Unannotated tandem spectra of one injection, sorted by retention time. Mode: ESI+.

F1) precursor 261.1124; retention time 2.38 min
{107.0876 : 643 | 168.0774 : 671 | 184.1406 : 712 | 185.1471 : 999 | 196.1683 : 807 | 226.1595 : 930 | 243.1326 : 739 | 243.8556 : 164 | 245.1227 : 547}

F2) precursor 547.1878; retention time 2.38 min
{203.0585 : 96 | 233.0718 : 135 | 249.0748 : 104 | 251.1144 : 95 | 275.1085 : 99 | 283.0478 : 99 | 307.1172 : 84 | 337.1017 : 999 | 339.1253 : 96 | 402.8708 : 109}

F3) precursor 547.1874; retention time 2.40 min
{144.9216 : 151 | 198.1438 : 190 | 209.0794 : 297 | 233.0751 : 369 | 249.0456 : 174 | 308.1879 : 207 | 337.1037 : 999 | 338.0874 : 233 | 338.1079 : 233 | 468.6501 : 154}

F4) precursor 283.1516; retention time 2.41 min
{97.1003 : 876 | 105.0371 : 560 | 111.1189 : 642 | 195.1762 : 774 | 203.1156 : 571 | 237.0567 : 611 | 248.1450 : 754 | 265.0904 : 571 | 265.1227 : 999 | 281.1311 : 825}

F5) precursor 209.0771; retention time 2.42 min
{106.0482 : 615 | 137.0671 : 999 | 151.0564 : 753 | 166.1318 : 645}

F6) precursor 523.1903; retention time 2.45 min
{211.0685 : 60 | 243.0451 : 65 | 283.1536 : 66 | 336.1147 : 69 | 336.9951 : 78 | 337.0378 : 113 | 337.1050 : 999 | 337.9075 : 72 | 338.0648 : 74 | 338.1067 : 297}

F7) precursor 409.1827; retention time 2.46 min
{160.0842 : 167 | 227.0907 : 203 | 237.1144 : 180 | 249.1192 : 246 | 249.1378 : 174 | 254.0043 : 187 | 268.0851 : 187 | 292.1090 : 183 | 391.1483 : 174 | 409.1824 : 999}

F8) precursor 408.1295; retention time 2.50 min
{81.0589 : 571 | 163.0307 : 582 | 201.0519 : 725 | 201.0951 : 648 | 209.0728 : 626 | 229.1279 : 560 | 236.0972 : 714 | 237.1072 : 999 | 250.0513 : 681 | 268.0629 : 549}

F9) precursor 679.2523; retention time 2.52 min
{304.1303 : 55 | 337.0943 : 594 | 338.1260 : 78 | 365.1337 : 999 | 366.1354 : 313 | 366.1794 : 68 | 367.1627 : 63 | 422.0878 : 60 | 619.2252 : 59 | 677.2495 : 75}

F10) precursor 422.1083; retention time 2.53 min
{106.0266 : 56 | 124.0427 : 165 | 177.0531 : 72 | 204.0609 : 69 | 250.0788 : 85 | 252.0708 : 86 | 268.0847 : 236 | 269.0729 : 55 | 404.0990 : 134 | 422.1081 : 999}

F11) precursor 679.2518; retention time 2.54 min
{215.0267 : 64 | 250.1144 : 83 | 337.1056 : 667 | 338.1115 : 265 | 365.0361 : 119 | 365.1355 : 999 | 366.1375 : 359 | 401.2481 : 70 | 422.0682 : 74 | 677.2211 : 78}

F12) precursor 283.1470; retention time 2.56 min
{95.0202 : 679 | 107.0884 : 730 | 135.1231 : 999 | 186.1090 : 653 | 193.1914 : 679 | 247.2501 : 691 | 265.1408 : 730 | 265.1964 : 858 | 265.2485 : 897 | 266.1070 : 704}

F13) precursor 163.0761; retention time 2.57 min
{105.0278 : 213 | 106.0383 : 182 | 163.0724 : 999}

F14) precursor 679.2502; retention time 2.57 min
{113.0581 : 65 | 209.1308 : 47 | 337.0558 : 96 | 337.1061 : 507 | 338.0989 : 131 | 353.1075 : 43 | 365.1352 : 999 | 366.1380 : 464 | 367.0915 : 63 | 379.1032 : 79}

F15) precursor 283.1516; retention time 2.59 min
{183.0864 : 161 | 191.1601 : 279 | 197.0756 : 178 | 210.9420 : 192 | 264.1718 : 175 | 265.0873 : 181 | 265.1389 : 466 | 265.1674 : 336 | 265.2511 : 192 | 283.1489 : 999}

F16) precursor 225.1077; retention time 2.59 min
{154.0930 : 209 | 156.0904 : 170 | 163.1015 : 147 | 225.1112 : 999}

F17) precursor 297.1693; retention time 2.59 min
{119.0564 : 581 | 197.1229 : 581 | 237.0814 : 581 | 237.1517 : 581 | 249.1195 : 593 | 250.1114 : 837 | 263.1206 : 569 | 279.1667 : 999 | 280.1898 : 569 | 295.1439 : 732}

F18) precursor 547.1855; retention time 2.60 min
{182.0800 : 81 | 233.0517 : 75 | 233.0808 : 66 | 307.0775 : 69 | 337.0536 : 157 | 337.1039 : 999 | 337.9425 : 85 | 338.0988 : 125 | 339.1109 : 157 | 446.0586 : 73}

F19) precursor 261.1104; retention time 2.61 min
{113.0159 : 33 | 178.1012 : 103 | 207.1343 : 118 | 215.1123 : 131 | 227.1071 : 118 | 243.1132 : 98 | 261.1131 : 999}

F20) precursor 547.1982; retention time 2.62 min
{169.0873 : 98 | 233.0828 : 188 | 234.0526 : 105 | 246.1718 : 98 | 277.0594 : 118 | 297.1307 : 110 | 299.1518 : 96 | 337.0946 : 999 | 338.1187 : 165 | 545.2855 : 113}

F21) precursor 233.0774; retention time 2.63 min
{196.1067 : 716 | 197.1198 : 732 | 214.1035 : 999 | 214.1210 : 783}

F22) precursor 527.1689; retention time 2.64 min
{172.0311 : 575 | 215.0824 : 666 | 221.0780 : 626 | 225.1043 : 979 | 233.0773 : 999 | 267.0632 : 555 | 271.1024 : 727 | 281.1411 : 666 | 366.1318 : 767 | 525.1495 : 858}

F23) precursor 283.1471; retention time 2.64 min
{149.0623 : 646 | 150.1172 : 830 | 185.1451 : 938 | 187.1122 : 707 | 235.1710 : 723 | 247.1320 : 738 | 248.2458 : 830 | 265.1414 : 738 | 279.0467 : 968 | 281.1436 : 999}

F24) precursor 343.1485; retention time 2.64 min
{104.9981 : 125 | 105.0383 : 112 | 162.9553 : 142 | 163.0741 : 999 | 172.9830 : 151 | 181.0493 : 149 | 303.1127 : 112 | 307.1688 : 136 | 341.1100 : 162 | 341.1654 : 186}

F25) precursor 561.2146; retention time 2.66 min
{177.0176 : 45 | 213.0421 : 67 | 231.0475 : 152 | 249.0602 : 243 | 337.0996 : 42 | 387.0282 : 40 | 387.1316 : 999 | 388.0895 : 50 | 388.1324 : 189 | 405.1434 : 71}

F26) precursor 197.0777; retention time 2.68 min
{196.0922 : 81 | 197.0774 : 999 | 197.1169 : 41 | 197.1488 : 40}

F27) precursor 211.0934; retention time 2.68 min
{105.0369 : 247 | 149.0636 : 298 | 150.0618 : 87 | 165.0962 : 112 | 211.0922 : 999}

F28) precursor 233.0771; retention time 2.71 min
{97.0954 : 60 | 109.1448 : 30 | 176.0331 : 85 | 217.1396 : 123 | 233.0755 : 999}

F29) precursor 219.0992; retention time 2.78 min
{165.0952 : 171 | 169.0657 : 150 | 174.0728 : 246 | 187.0312 : 140 | 189.0486 : 171 | 189.0875 : 280 | 191.1102 : 197 | 201.0953 : 241 | 201.1161 : 153 | 219.0979 : 999}

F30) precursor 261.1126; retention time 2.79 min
{123.1130 : 122 | 151.0406 : 49 | 194.0944 : 90 | 196.0984 : 82 | 200.0977 : 122 | 242.1353 : 84 | 261.1103 : 999}

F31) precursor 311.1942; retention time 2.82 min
{175.9577 : 167 | 199.0805 : 179 | 251.1398 : 264 | 267.1301 : 160 | 291.1101 : 152 | 291.2135 : 169 | 293.1471 : 194 | 305.0916 : 194 | 309.1669 : 165 | 311.1939 : 999}

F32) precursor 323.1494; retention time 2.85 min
{95.0629 : 115 | 99.0160 : 122 | 178.1275 : 113 | 199.2048 : 95 | 219.1026 : 132 | 242.9891 : 126 | 263.1149 : 101 | 305.1325 : 136 | 308.1449 : 95 | 323.1469 : 999}

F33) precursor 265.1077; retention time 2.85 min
{121.1052 : 73 | 159.0758 : 93 | 189.0908 : 75 | 203.0587 : 60 | 221.0971 : 60 | 231.0908 : 72 | 231.1093 : 95 | 249.1117 : 999 | 249.1537 : 57 | 252.2436 : 58}

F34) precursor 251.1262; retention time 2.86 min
{85.0675 : 103 | 127.0801 : 100 | 173.0612 : 135 | 176.0589 : 102 | 181.0642 : 116 | 188.0964 : 105 | 221.1111 : 98 | 233.1160 : 93 | 244.7326 : 93 | 251.1249 : 999}

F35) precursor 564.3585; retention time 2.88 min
{133.0707 : 156 | 133.0854 : 244 | 247.1015 : 147 | 305.1759 : 151 | 337.1041 : 999 | 338.0998 : 167 | 365.1451 : 121 | 547.3044 : 131 | 547.3367 : 198 | 564.3505 : 533}

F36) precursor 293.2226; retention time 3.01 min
{106.0423 : 95 | 120.0863 : 87 | 121.0684 : 152 | 123.0781 : 99 | 125.0675 : 89 | 155.0043 : 92 | 192.1784 : 836 | 222.1319 : 277 | 233.1221 : 176 | 293.2228 : 999}

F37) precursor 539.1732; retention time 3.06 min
{195.1034 : 636 | 223.0883 : 500 | 251.0946 : 507 | 268.1648 : 545 | 269.1616 : 567 | 306.1392 : 605 | 307.1617 : 999 | 329.0747 : 628 | 365.1519 : 582 | 379.2030 : 651}

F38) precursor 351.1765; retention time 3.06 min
{89.0623 : 666 | 135.1068 : 633 | 137.1297 : 755 | 140.1044 : 822 | 185.0945 : 877 | 207.0699 : 722 | 323.1348 : 777 | 334.1910 : 888 | 335.1725 : 999 | 349.1261 : 977}

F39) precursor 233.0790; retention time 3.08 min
{151.1109 : 61 | 151.1997 : 16 | 169.0957 : 29 | 175.0696 : 26 | 179.1108 : 57 | 205.0902 : 52 | 215.1332 : 92 | 217.0797 : 26 | 233.0783 : 999}

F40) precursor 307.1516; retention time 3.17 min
{136.0774 : 49 | 163.0708 : 48 | 241.0917 : 41 | 246.1229 : 48 | 267.1173 : 53 | 271.0708 : 50 | 288.1559 : 40 | 305.1065 : 41 | 305.1351 : 54 | 307.1520 : 999}

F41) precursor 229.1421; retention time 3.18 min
{96.0572 : 635 | 113.0487 : 675 | 149.0495 : 999 | 150.9966 : 716 | 165.0981 : 662 | 183.1727 : 648 | 203.0553 : 770 | 210.1000 : 648 | 210.1560 : 688 | 211.1005 : 662}

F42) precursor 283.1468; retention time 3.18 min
{99.0431 : 842 | 129.0524 : 653 | 135.0456 : 582 | 149.1422 : 598 | 151.0831 : 999 | 152.8315 : 677 | 164.1221 : 716 | 165.0933 : 590 | 246.1238 : 566 | 252.1830 : 598}

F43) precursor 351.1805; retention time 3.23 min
{105.0266 : 106 | 110.0665 : 149 | 133.0905 : 133 | 195.1180 : 124 | 249.1219 : 115 | 251.1353 : 121 | 293.1416 : 122 | 327.1516 : 110 | 349.0994 : 112 | 351.1782 : 999}

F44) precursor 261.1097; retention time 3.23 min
{91.0788 : 178 | 138.1131 : 272 | 183.1385 : 500 | 205.0970 : 140 | 210.1644 : 203 | 212.0041 : 137 | 243.1474 : 253 | 243.1686 : 131 | 245.1195 : 321 | 261.1134 : 999}

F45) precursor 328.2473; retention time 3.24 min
{86.0906 : 123 | 169.0895 : 146 | 214.1412 : 148 | 252.1982 : 121 | 270.1908 : 329 | 287.2531 : 119 | 291.1754 : 140 | 291.1939 : 185 | 309.2089 : 163 | 328.2484 : 999}

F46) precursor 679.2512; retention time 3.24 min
{335.1502 : 71 | 335.1826 : 72 | 337.1044 : 633 | 338.0900 : 71 | 351.1828 : 70 | 363.1738 : 82 | 365.1355 : 999 | 365.2017 : 77 | 366.1348 : 224 | 367.1393 : 64}

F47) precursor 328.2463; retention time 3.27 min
{88.0257 : 154 | 112.1245 : 171 | 121.0256 : 135 | 144.1039 : 203 | 184.1439 : 249 | 252.1884 : 193 | 253.2047 : 145 | 270.2109 : 200 | 293.1668 : 171 | 328.2464 : 999}

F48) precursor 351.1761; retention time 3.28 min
{95.0863 : 170 | 105.0368 : 241 | 191.0765 : 168 | 199.1409 : 173 | 203.0379 : 223 | 285.0699 : 157 | 289.1610 : 150 | 333.1718 : 178 | 335.0940 : 254 | 351.1793 : 999}

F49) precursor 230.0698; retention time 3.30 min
{105.0343 : 999 | 145.0185 : 388 | 149.0608 : 294 | 150.0659 : 442 | 160.9963 : 302 | 181.0408 : 250 | 197.0144 : 542 | 212.0990 : 350 | 215.0180 : 749 | 230.0670 : 311}

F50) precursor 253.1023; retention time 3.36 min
{105.0340 : 180 | 134.9670 : 128 | 191.0643 : 103 | 199.1623 : 126 | 211.0882 : 274 | 221.1062 : 153 | 225.1096 : 141 | 235.1344 : 135 | 251.1505 : 153 | 253.1015 : 999}

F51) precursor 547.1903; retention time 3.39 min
{167.0662 : 25 | 233.0782 : 106 | 335.1591 : 33 | 335.1847 : 38 | 336.1825 : 26 | 337.1030 : 999 | 337.1676 : 52 | 338.0232 : 25 | 338.1066 : 184 | 343.1095 : 23}

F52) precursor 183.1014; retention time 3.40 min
{95.0655 : 165 | 95.0831 : 435 | 119.0886 : 129 | 123.0838 : 142 | 137.0983 : 392 | 155.1079 : 244 | 159.9729 : 152 | 161.1070 : 158 | 165.1019 : 158 | 183.0989 : 999}

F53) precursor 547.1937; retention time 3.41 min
{231.0987 : 34 | 233.0762 : 215 | 249.1471 : 25 | 335.1735 : 60 | 337.0177 : 53 | 337.1019 : 999 | 337.1657 : 45 | 338.1075 : 166 | 339.0898 : 28 | 344.1010 : 27}

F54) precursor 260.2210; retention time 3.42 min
{182.1729 : 999 | 195.0258 : 446 | 199.0554 : 723 | 200.2077 : 464 | 203.0613 : 410 | 223.1709 : 419 | 239.0058 : 491 | 242.2169 : 731 | 243.1198 : 428 | 245.1462 : 606}

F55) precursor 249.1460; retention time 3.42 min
{99.0421 : 49 | 119.0494 : 117 | 132.0539 : 59 | 161.1290 : 52 | 171.1286 : 110 | 184.1356 : 93 | 205.0896 : 70 | 215.0367 : 48 | 233.1077 : 83 | 249.1452 : 999}

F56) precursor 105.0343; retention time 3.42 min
{77.8994 : 76 | 105.0350 : 999}

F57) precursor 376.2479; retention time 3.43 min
{99.0462 : 72 | 120.0843 : 64 | 160.1086 : 86 | 192.0985 : 62 | 210.9807 : 69 | 260.1382 : 72 | 274.1784 : 74 | 374.2088 : 90 | 374.2535 : 67 | 376.2441 : 999}

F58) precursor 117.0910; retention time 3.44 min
{87.0338 : 52 | 87.0481 : 119 | 89.0638 : 308 | 99.0554 : 179 | 117.0872 : 999}

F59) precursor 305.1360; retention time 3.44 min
{99.0507 : 71 | 99.0795 : 77 | 133.0610 : 75 | 133.0884 : 66 | 181.0594 : 78 | 232.1044 : 72 | 279.1163 : 72 | 287.2217 : 68 | 288.1833 : 67 | 305.1355 : 999}

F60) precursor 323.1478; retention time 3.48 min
{167.0653 : 68 | 171.0976 : 70 | 301.1009 : 67 | 304.1479 : 72 | 305.2065 : 123 | 306.2055 : 174 | 307.1106 : 78 | 307.2171 : 115 | 321.1151 : 107 | 323.1491 : 999}

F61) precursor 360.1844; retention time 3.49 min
{105.0359 : 222 | 143.1010 : 132 | 163.0718 : 999 | 164.0783 : 245 | 223.0794 : 144 | 283.0310 : 157 | 342.2542 : 142 | 343.1242 : 146 | 358.1769 : 140 | 358.2487 : 134}

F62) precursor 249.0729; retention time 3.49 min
{112.0737 : 416 | 214.1429 : 442 | 221.1012 : 495 | 227.0587 : 504 | 229.1388 : 725 | 230.0877 : 796 | 230.1444 : 999 | 231.1240 : 486 | 233.0884 : 451 | 244.8512 : 707}

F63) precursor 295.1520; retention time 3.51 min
{93.0718 : 93 | 149.0699 : 94 | 156.0865 : 99 | 163.0795 : 88 | 165.0723 : 88 | 238.1364 : 88 | 279.1692 : 182 | 284.1000 : 115 | 293.2054 : 157 | 295.1515 : 999}

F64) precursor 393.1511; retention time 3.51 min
{149.0197 : 374 | 195.1423 : 298 | 202.1668 : 336 | 205.1526 : 293 | 227.0828 : 366 | 245.0912 : 999 | 277.0617 : 391 | 277.1295 : 336 | 391.1788 : 319 | 391.2331 : 336}

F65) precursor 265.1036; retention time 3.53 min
{121.0746 : 53 | 122.0398 : 41 | 160.1284 : 56 | 163.0809 : 48 | 179.1138 : 45 | 193.0862 : 52 | 203.1075 : 41 | 208.0984 : 42 | 249.1836 : 44 | 265.1033 : 999}

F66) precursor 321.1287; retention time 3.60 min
{107.0822 : 111 | 137.0963 : 115 | 219.0851 : 117 | 261.1388 : 115 | 303.1386 : 120 | 305.1824 : 163 | 306.2169 : 171 | 317.0942 : 115 | 319.1107 : 123 | 321.1301 : 999}

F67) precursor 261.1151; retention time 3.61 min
{102.0316 : 90 | 139.1003 : 95 | 143.0873 : 81 | 151.1176 : 81 | 175.1073 : 75 | 190.1610 : 125 | 197.0684 : 76 | 205.1313 : 106 | 243.1017 : 84 | 261.1151 : 999}

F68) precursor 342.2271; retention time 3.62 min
{105.0358 : 101 | 163.0352 : 93 | 163.0765 : 999 | 164.0980 : 102 | 180.1418 : 91 | 198.1534 : 146 | 210.1073 : 111 | 230.1391 : 96 | 296.2079 : 100 | 342.2304 : 829}

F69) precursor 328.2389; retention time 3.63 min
{127.1127 : 598 | 156.1263 : 588 | 159.0947 : 633 | 287.0708 : 642 | 290.1845 : 571 | 291.1970 : 794 | 292.2055 : 696 | 308.1276 : 713 | 310.2424 : 981 | 311.2258 : 999}

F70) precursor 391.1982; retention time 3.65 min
{159.1224 : 428 | 224.1328 : 440 | 233.0719 : 648 | 245.1386 : 999 | 313.1587 : 422 | 324.1148 : 482 | 355.1802 : 714 | 373.1931 : 850 | 389.2064 : 636 | 389.2465 : 999}

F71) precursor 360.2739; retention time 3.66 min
{99.0443 : 26 | 141.0964 : 25 | 163.0751 : 109 | 173.1158 : 54 | 174.1474 : 266 | 210.1305 : 25 | 246.1665 : 195 | 247.1807 : 35 | 358.2596 : 37 | 360.2717 : 999}

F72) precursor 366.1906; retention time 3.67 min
{249.1143 : 71 | 293.2079 : 70 | 328.2291 : 105 | 346.2312 : 209 | 347.1462 : 57 | 347.2289 : 105 | 364.1634 : 89 | 364.1912 : 135 | 364.2494 : 999 | 366.1920 : 319}

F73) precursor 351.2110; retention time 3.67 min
{101.0708 : 204 | 121.0646 : 216 | 183.0937 : 375 | 211.1253 : 494 | 249.1274 : 224 | 286.1431 : 201 | 327.1574 : 248 | 333.1959 : 257 | 349.1647 : 789 | 349.1894 : 999}

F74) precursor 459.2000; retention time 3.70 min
{132.0874 : 97 | 233.0791 : 999 | 234.0815 : 165 | 249.1089 : 748 | 250.1198 : 264 | 251.1024 : 116 | 282.1161 : 105 | 311.2323 : 113 | 457.2304 : 120 | 457.2751 : 125}

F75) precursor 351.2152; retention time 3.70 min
{107.0886 : 47 | 162.0803 : 40 | 172.0868 : 47 | 207.1108 : 61 | 213.1026 : 49 | 317.2015 : 41 | 323.1363 : 60 | 332.2221 : 66 | 349.1926 : 145 | 351.2111 : 999}

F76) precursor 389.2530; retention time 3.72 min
{149.0545 : 41 | 215.0732 : 55 | 216.1374 : 41 | 227.1378 : 59 | 326.2185 : 43 | 353.1078 : 57 | 370.1403 : 84 | 373.2101 : 72 | 387.0922 : 41 | 389.2479 : 999}

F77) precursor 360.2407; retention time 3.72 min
{100.0358 : 336 | 105.0388 : 444 | 149.0527 : 380 | 163.0753 : 999 | 169.0801 : 276 | 173.1198 : 355 | 174.1489 : 282 | 237.1381 : 323 | 309.2022 : 260 | 360.2393 : 422}

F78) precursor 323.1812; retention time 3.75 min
{149.0617 : 380 | 152.1074 : 445 | 163.1167 : 410 | 181.0909 : 360 | 192.1078 : 360 | 227.9599 : 345 | 248.2318 : 350 | 289.1709 : 445 | 321.1690 : 749 | 323.1772 : 999}

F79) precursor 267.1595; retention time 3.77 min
{91.0482 : 558 | 133.1039 : 576 | 165.1284 : 693 | 173.0824 : 540 | 183.1019 : 738 | 194.1360 : 459 | 249.1072 : 999 | 249.1910 : 495 | 251.1357 : 711 | 265.1777 : 468}

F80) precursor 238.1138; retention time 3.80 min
{113.0529 : 171 | 125.1326 : 241 | 163.0727 : 999 | 173.1179 : 264 | 177.0888 : 191 | 183.0949 : 276 | 191.0246 : 187 | 201.1254 : 229 | 214.9816 : 175 | 238.1156 : 295}

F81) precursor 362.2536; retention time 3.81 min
{163.0760 : 999 | 164.0824 : 607 | 167.0679 : 669 | 173.1203 : 559 | 214.1423 : 641 | 244.1484 : 774 | 315.0882 : 483 | 329.0616 : 535 | 329.1096 : 879 | 360.2379 : 578}

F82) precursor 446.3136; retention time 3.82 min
{160.1000 : 999 | 163.0357 : 544 | 233.0823 : 763 | 332.1884 : 439 | 332.2144 : 772 | 391.1631 : 548 | 411.2209 : 487 | 429.2039 : 812 | 444.2617 : 540 | 444.2978 : 508}

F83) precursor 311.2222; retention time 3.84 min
{127.0882 : 308 | 171.1221 : 250 | 187.1535 : 245 | 189.1214 : 337 | 211.1674 : 854 | 273.1808 : 250 | 292.2042 : 261 | 293.2088 : 999 | 295.2123 : 388 | 309.1674 : 282}

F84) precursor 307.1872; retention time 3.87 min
{135.0788 : 358 | 175.1103 : 469 | 193.0743 : 434 | 234.1420 : 538 | 262.2259 : 565 | 273.1671 : 462 | 283.0172 : 400 | 290.0856 : 462 | 291.2138 : 558 | 307.1917 : 999}

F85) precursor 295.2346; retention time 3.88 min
{123.0848 : 147 | 133.1015 : 130 | 173.1255 : 130 | 175.1082 : 160 | 193.1583 : 147 | 201.0829 : 117 | 211.0733 : 233 | 277.2193 : 205 | 278.2101 : 150 | 295.2327 : 999}

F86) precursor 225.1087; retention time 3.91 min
{135.0879 : 950 | 147.1177 : 999 | 173.1343 : 518 | 179.1121 : 962 | 185.0354 : 617 | 195.0337 : 752 | 203.0595 : 580 | 207.1457 : 457 | 209.1329 : 592 | 209.1611 : 864}

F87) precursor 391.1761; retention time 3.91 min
{125.0726 : 399 | 209.1043 : 307 | 217.1382 : 999 | 245.1350 : 505 | 355.1878 : 296 | 355.2178 : 344 | 373.2269 : 907 | 389.1677 : 424 | 389.1992 : 735 | 389.2737 : 534}

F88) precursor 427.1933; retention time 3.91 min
{176.1199 : 95 | 207.0672 : 83 | 270.1609 : 102 | 335.2239 : 83 | 351.2029 : 81 | 409.2147 : 86 | 425.1749 : 150 | 425.2119 : 328 | 425.2919 : 114 | 427.1932 : 999}

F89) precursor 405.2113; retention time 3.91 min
{217.1034 : 512 | 227.1135 : 534 | 228.1290 : 316 | 233.0726 : 383 | 245.1337 : 487 | 246.1441 : 405 | 249.1094 : 376 | 385.2111 : 541 | 387.1927 : 999 | 403.2131 : 351}

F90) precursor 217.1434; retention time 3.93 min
{86.0701 : 696 | 95.0844 : 212 | 105.0339 : 469 | 153.1216 : 424 | 155.1090 : 560 | 163.1078 : 273 | 171.1409 : 999 | 180.1458 : 696 | 196.9706 : 530 | 215.0178 : 666}

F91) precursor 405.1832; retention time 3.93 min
{167.1071 : 287 | 196.0411 : 251 | 227.1192 : 319 | 243.1180 : 290 | 307.1336 : 358 | 350.2483 : 298 | 386.2398 : 418 | 403.1463 : 407 | 403.2159 : 308 | 405.1870 : 999}

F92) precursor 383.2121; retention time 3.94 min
{125.0995 : 417 | 182.0879 : 402 | 272.1936 : 446 | 289.1881 : 490 | 336.1133 : 407 | 365.1955 : 534 | 365.2513 : 684 | 381.1252 : 422 | 381.1726 : 868 | 383.2102 : 999}

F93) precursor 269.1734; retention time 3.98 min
{77.0381 : 132 | 107.0861 : 213 | 115.1152 : 138 | 149.0975 : 325 | 157.0630 : 136 | 177.1192 : 162 | 208.1365 : 128 | 232.1454 : 136 | 251.2023 : 234 | 269.1706 : 999}

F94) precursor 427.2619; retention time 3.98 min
{118.0895 : 80 | 122.0651 : 50 | 160.0886 : 48 | 271.1618 : 50 | 339.1656 : 51 | 407.2439 : 54 | 425.2204 : 63 | 425.2519 : 118 | 425.2888 : 77 | 427.2652 : 999}

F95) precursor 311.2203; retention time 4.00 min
{93.0732 : 264 | 163.1101 : 383 | 183.1078 : 278 | 275.2134 : 278 | 293.1824 : 383 | 293.2162 : 999 | 294.2072 : 301 | 309.1696 : 528 | 309.2005 : 999 | 311.2173 : 776}

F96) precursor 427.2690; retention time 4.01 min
{97.0495 : 121 | 163.1038 : 131 | 181.0552 : 121 | 181.1332 : 133 | 195.1018 : 163 | 213.0013 : 128 | 393.1884 : 126 | 425.2126 : 337 | 425.2874 : 244 | 427.2701 : 999}

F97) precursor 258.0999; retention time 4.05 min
{105.0346 : 449 | 160.9924 : 323 | 163.0780 : 999 | 164.0762 : 796 | 197.0062 : 353 | 198.0197 : 220 | 215.0232 : 754 | 216.0268 : 350 | 240.1361 : 195 | 258.0991 : 341}

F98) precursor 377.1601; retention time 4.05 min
{149.0472 : 103 | 160.9868 : 109 | 197.0129 : 112 | 258.1021 : 999 | 295.0862 : 353 | 295.2035 : 133 | 296.0848 : 97 | 313.0979 : 396 | 357.2291 : 94 | 375.1759 : 93}

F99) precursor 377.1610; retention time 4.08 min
{149.0256 : 306 | 149.0603 : 333 | 187.1189 : 324 | 264.1715 : 329 | 274.2163 : 347 | 303.1211 : 338 | 341.1974 : 338 | 375.1283 : 310 | 375.1792 : 999 | 375.2552 : 391}

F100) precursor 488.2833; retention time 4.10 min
{172.1221 : 142 | 196.1313 : 117 | 251.1632 : 127 | 261.0620 : 160 | 261.1066 : 486 | 311.1814 : 117 | 469.2459 : 120 | 486.2303 : 200 | 486.3463 : 126 | 488.2823 : 999}

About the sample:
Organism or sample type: Homo sapiens
MS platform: maXis
Preparation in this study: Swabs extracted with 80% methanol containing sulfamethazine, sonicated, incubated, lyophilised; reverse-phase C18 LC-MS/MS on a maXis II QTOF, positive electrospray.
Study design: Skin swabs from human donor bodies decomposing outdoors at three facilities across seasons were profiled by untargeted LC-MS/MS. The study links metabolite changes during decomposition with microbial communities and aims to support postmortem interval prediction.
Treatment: decomposition of donor body outdoors
Clinical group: deceased
Material: skin swab
Method: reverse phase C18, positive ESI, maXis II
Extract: 80% methanol
Title: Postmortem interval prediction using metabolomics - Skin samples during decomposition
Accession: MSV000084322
